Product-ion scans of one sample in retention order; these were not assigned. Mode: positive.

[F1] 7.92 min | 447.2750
50-100%:
447.2816
10-50%:
53.0385	159.1190	176.0657	183.0635	187.0375	343.0017	355.2626	428.3677
0-10%:
189.0573	193.0850	197.0339	205.1674	230.1236	289.2211	305.2000	318.7874	351.2390	373.3508	393.2804	407.1895	407.3212	413.2490	413.3121	415.3579	419.3530	429.3355	429.3697	433.3177

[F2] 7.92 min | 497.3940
50-100%:
497.3932
0-10%:
133.0837	218.1040	263.1254	422.2828	443.3616	445.2784	456.3161	458.3191	459.3770

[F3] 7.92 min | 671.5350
50-100%:
149.1318	184.0669	239.2398	333.1983	369.2706	405.1956	463.3556	483.3747	509.3659	637.5259
10-50%:
145.0305	239.8848	246.0708	317.2120	320.3110	333.2187	334.2168	391.3098	415.2625	488.3466	499.9220	547.3976	573.4305	619.3356	631.3796

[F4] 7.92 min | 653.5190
50-100%:
375.2484	651.4315

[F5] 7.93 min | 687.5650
50-100%:
55.0536	81.0703	95.0821	154.1302	162.1370	263.2361	275.2029	353.2624	356.2933	389.2422	503.2224	646.6647
10-50%:
84.0887	91.0547	137.1300	176.1495	185.0104	189.1647	283.2579	333.1395	339.1212	341.0166	343.0102	365.2195	377.2623	410.2908	481.4027	559.3505	616.5272	618.5132	641.3990	647.0082	649.3976	668.4291	684.7684	685.5447

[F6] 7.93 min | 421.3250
50-100%:
95.0877	135.1187	143.0911	159.1149	171.1167	189.1527	201.1683	225.1634	233.2004	337.2829	407.3692
10-50%:
67.0557	105.0727	107.0891	109.0997	113.0946	123.1204	145.1051	160.1280	163.1475	164.1205	175.1501	177.0981	187.1127	189.1660	203.1081	203.1807	217.1239	227.1855	243.2101	269.2139	272.2468	283.1774	314.1316	366.2601	403.3588

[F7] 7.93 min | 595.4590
50-100%:
151.1006	315.1907
10-50%:
95.0847	133.0864	145.1055	159.1210	213.1976	214.1722	242.1938	245.2221	254.1198	261.2195	263.2356	264.2351	271.1990	316.2082	317.2555	324.2910	335.2497	371.1464	409.3435	464.4496	523.3533	523.3857	523.4519	524.3714	525.3787	557.2708	567.5544	575.0576	575.7875	577.4175	578.4259	581.4849	581.6437

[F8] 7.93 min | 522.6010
50-100%:
522.5954
0-10%:
89.0609	121.0965	131.0867	135.1123	138.1342	157.0976	163.1118	176.9726	211.1046	245.1039	245.2383	267.1332	294.2919	310.1605	313.2810	337.1648	350.2740	393.2288	394.1342	423.2049	433.3734	440.1383	441.2579	458.1347	459.0103	460.2885	461.9467	483.3438	483.3647	484.3168	505.3305

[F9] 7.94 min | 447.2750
50-100%:
187.0361	447.2813
10-50%:
121.1016	169.0632	255.1002	284.1571	333.2632	397.1837	430.3704
0-10%:
123.1158	137.1281	155.0670	181.1240	187.1456	188.0394	215.1402	215.1873	218.1524	241.1312	243.1310	263.2730	280.2106	295.2541	405.3243	406.3445	406.3772	407.3199	407.3513	413.3459	429.1024	430.3393

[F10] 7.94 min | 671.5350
50-100%:
184.0773	351.2411	671.5424
10-50%:
95.0811	134.0999	155.0798	179.0632	181.0537	185.1340	209.1218	251.1170	278.2483	315.1447	319.2237	333.2157	335.2719	355.2669	371.1942	375.2610	389.1953	411.1568	590.7946	601.4584	629.5590	637.6946	653.4491	669.4652

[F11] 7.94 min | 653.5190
50-100%:
317.2088	319.2249	375.2425	375.2642

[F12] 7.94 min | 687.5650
50-100%:
86.0998	156.1519	161.1248	163.1503	180.1411	224.0876	263.2402	264.2485	283.2641	349.2394	352.2092	389.2270	406.2196	407.2405	409.3015	559.3784	638.8820
10-50%:
109.1020	125.1395	155.1458	159.1145	214.0452	281.0480	281.2495	307.2232	337.2699	351.2148	357.2874	376.2113	377.2745	491.1953	502.3945	561.3756	599.4150	618.5159	633.5026

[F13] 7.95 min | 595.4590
50-100%:
261.2192	315.1894	319.2210
10-50%:
71.0879	93.0717	107.0888	131.0873	133.0932	133.1035	150.1327	160.1167	173.0811	261.1880	263.2369	299.1978	311.1094	311.2338	316.1904	317.2461	321.2415	355.2348	476.3515	495.3063	513.3071	523.3642	523.3864	523.4093	523.4440	524.3760	525.3678	555.4079	557.1450	560.4666	578.4243	579.4268

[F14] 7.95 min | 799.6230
50-100%:
519.2953	521.3058
0-10%:
520.2944	520.3145	522.3071

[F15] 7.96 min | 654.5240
50-100%:
317.2055	376.2615

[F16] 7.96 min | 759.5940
50-100%:
633.5051
10-50%:
634.5067
0-10%:
635.5114

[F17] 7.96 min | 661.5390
50-100%:
379.3263
10-50%:
70.0664	115.0797	115.0877	145.0980	159.0985	185.1018	197.1888	237.2288	242.1918	313.2707	325.2620	341.1578	353.2679	366.2385	379.3074	398.3399	403.3615	409.2433	484.3776	547.4023	551.4037	585.4555	611.4205	615.5073	619.3810	621.4016	623.4249	625.4658	628.4227	643.4547	652.5231	659.4258

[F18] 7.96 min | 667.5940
50-100%:
355.2878	635.5150
10-50%:
71.0874	93.0717	95.0854	106.0786	128.1126	147.1216	153.1317	155.1028	161.1315	162.1351	165.1602	197.1384	213.1503	246.2234	253.2517	254.2267	295.2236	325.2213	339.2902	354.2704	355.2674	356.2924	369.3086	389.2297	509.3985	510.4158	547.2833	618.5175	623.4165	637.5294	649.3889

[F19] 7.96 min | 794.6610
50-100%:
335.2587	337.2719
10-50%:
93.0740	123.1155	241.1917	243.2077	261.2215	319.2531	336.2617	338.2771	597.4571	597.4836	598.4913	615.4935	616.4936
0-10%:
133.1018	135.1176	155.0656	161.1337	163.0433	175.1443	259.2063	318.2622	334.2445	339.2852	523.4579	537.2996	615.4725

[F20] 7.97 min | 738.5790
50-100%:
597.4819
10-50%:
311.2903	598.4901
0-10%:
161.1265	226.1687	312.2989	317.2490	599.4775	599.5117

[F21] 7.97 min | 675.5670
50-100%:
337.2737
10-50%:
123.0811	125.0958	184.0709	263.2405	311.2926	339.2894	531.3130	545.4168	599.5096	633.2463	673.5087
0-10%:
163.1582	245.2238	329.2145	337.2434	356.2574	409.3221	446.3257	475.3032	565.1520	570.9036	613.4832	628.2585	634.3640	635.4023	638.3656	646.4677

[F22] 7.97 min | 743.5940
50-100%:
273.8025	304.0844	315.2291	388.2556	488.4437	581.2139	656.6168	691.4749	728.9788	743.5972
10-50%:
114.1345	132.0756	191.0063	262.2197	282.2714	381.2623	389.1694	471.3040	471.4774	529.3785	557.4662	620.5372	623.6765	645.4948	658.5098	699.2874	699.5891	701.4575	708.5860	709.6663	724.5534	728.9373	741.5848

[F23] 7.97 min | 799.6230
50-100%:
519.2907	521.3066
10-50%:
520.2983	522.3083
0-10%:
520.2758

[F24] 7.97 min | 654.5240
50-100%:
317.2058

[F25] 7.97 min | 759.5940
50-100%:
633.5040
10-50%:
634.5087	635.5140

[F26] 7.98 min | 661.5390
50-100%:
379.3308	407.2387
10-50%:
194.0482	282.1303	313.2622	320.2502	327.2519	333.2670	351.2080	351.2503	352.1542	352.2531	361.3124	362.3221	379.3075	380.3154	381.2315	393.1302	405.2296	407.2652	421.1688	469.3679	479.2663	485.3372	495.2573	507.3560	552.3369	575.4371	577.3696	600.4738	630.4440	642.6265	645.4374

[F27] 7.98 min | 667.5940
50-100%:
164.1491	309.2767	333.1971	357.2436	381.1505	393.3086	483.3715	492.3823	625.3948	635.5248
10-50%:
109.1075	151.1434	184.0769	184.1745	205.1416	227.1182	281.2502	283.2608	295.2188	313.2739	326.2557	333.2146	335.2277	369.2908	370.3027	379.3000	389.2350	389.3270	427.3412	455.2990	495.3757	626.4384	629.3786	635.3115	651.4801

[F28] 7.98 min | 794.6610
50-100%:
335.2598	337.2725
10-50%:
91.0574	335.2439	336.2587	338.2739	597.4741	597.5005	615.4966
0-10%:
81.0703	95.0867	107.0855	119.0860	133.1032	135.1140	173.1290	244.2112	261.2239	317.2516	336.2705	339.2787	425.3478	598.4640	598.4986	671.4950

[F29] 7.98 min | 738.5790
50-100%:
597.4860
10-50%:
311.2944	462.3628	598.4869	599.4907
0-10%:
191.0750	389.6591	593.8464	598.4547	601.2194	721.5154	736.5587	738.5792

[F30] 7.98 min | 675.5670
50-100%:
184.0720	337.2680	599.5374	673.4875
10-50%:
110.1083	124.9965	147.1150	185.0767	245.2161	251.1720	312.2906	319.2322	323.3235	325.2472	335.2161	336.2178	337.2366	338.2993	365.2204	393.2731	451.3410	489.3718	601.5300	627.2972	629.4743	633.4730	673.1884

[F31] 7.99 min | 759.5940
50-100%:
633.5073
10-50%:
634.5073
0-10%:
635.5164

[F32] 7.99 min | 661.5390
50-100%:
551.3274
10-50%:
193.0565	193.0821	248.2489	349.1865	351.2454	362.3311	397.3271	407.1991	475.3226	521.3470	566.2386	615.4758	615.4991	615.5529	615.8080	643.4650

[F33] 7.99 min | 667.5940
50-100%:
338.2661	338.2844	343.1187	389.2190	391.1169	439.2508	629.3726
10-50%:
71.0868	86.0994	86.1073	91.0582	125.1019	151.1475	155.0718	184.0735	187.1458	227.1891	266.9960	283.2693	312.3031	337.2798	341.0167	353.2226	369.2219	375.2438	495.3423	509.3611	524.5234	583.3944	616.6194	635.5317	652.4727

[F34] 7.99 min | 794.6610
50-100%:
335.2587	337.2736
10-50%:
95.0879	261.2217	263.2340	336.2569	338.2822	597.4646	597.4924	598.4961	599.4911	615.4950	616.5090
0-10%:
91.0551	116.0645	119.0855	149.1417	159.1155	163.0347	167.1909	175.1474	187.1496	207.1732	221.1862	233.2289	235.1639	259.1991	331.3065	333.2411	371.3307	488.1975	504.3876	523.4540	615.5186

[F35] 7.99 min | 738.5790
50-100%:
597.4897
10-50%:
317.2463	337.2584	337.2763	598.4896
0-10%:
149.1264	211.1458	243.2089	244.2062	301.2602	306.2734	312.3076	379.2364	443.2735	463.2760	579.4432	598.4493

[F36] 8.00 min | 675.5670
50-100%:
184.0754
10-50%:
86.0974	119.0834	125.0094	169.1156	185.0755	203.1364	311.2953	336.2274	337.2688	338.2912	392.2448	393.2730	395.2838	546.4127	599.3740	617.5056	637.3567	637.4416	673.4895
0-10%:
321.2997	337.2823	378.2863	432.3032	480.3463	507.3636	517.4006	630.4470	630.4673	636.4124	657.4547

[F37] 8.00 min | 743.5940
50-100%:
283.2645	439.2434	547.3552	573.4875	675.0559	702.4214	725.4984
10-50%:
109.1087	151.1590	157.0690	266.0647	275.2073	303.2018	313.2827	390.1826	401.2090	409.1924	423.3161	423.3644	427.0998	429.3331	461.3204	559.2346	564.5349	578.4506	601.5030	625.9066	644.4104	662.4040	666.0695	685.6603	701.4073	702.5881	723.5510	725.4382	726.6234

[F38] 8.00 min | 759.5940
50-100%:
633.5065
10-50%:
634.5067
0-10%:
635.5146

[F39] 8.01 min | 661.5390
50-100%:
115.0878	165.1386	222.1469	379.3274	536.3565	615.5151	616.5070	624.4603
10-50%:
158.9980	208.2155	321.1964	351.2559	361.3079	380.3237	397.3445	405.2494	407.2299	502.4336	551.3137	563.3865	607.3952	615.4829	621.4073	645.4690

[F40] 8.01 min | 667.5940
50-100%:
385.2372
10-50%:
58.9305	71.0450	133.0941	147.1159	173.0828	184.0753	189.1616	214.1403	295.2094	295.2296	319.2234	335.2553	351.2677	355.2836	369.3017	381.2586	423.3401	477.3583	541.4972	551.3823	566.3066	615.4836	617.5033	628.4221	629.3809	630.3287	633.5214	634.5168	635.5176	637.3807	649.4479	659.3316	665.4577

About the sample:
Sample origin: Lecanicillium psalliotae
MS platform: Xevo TQ MS
Sample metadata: strain: H35; medium: brown rice
Data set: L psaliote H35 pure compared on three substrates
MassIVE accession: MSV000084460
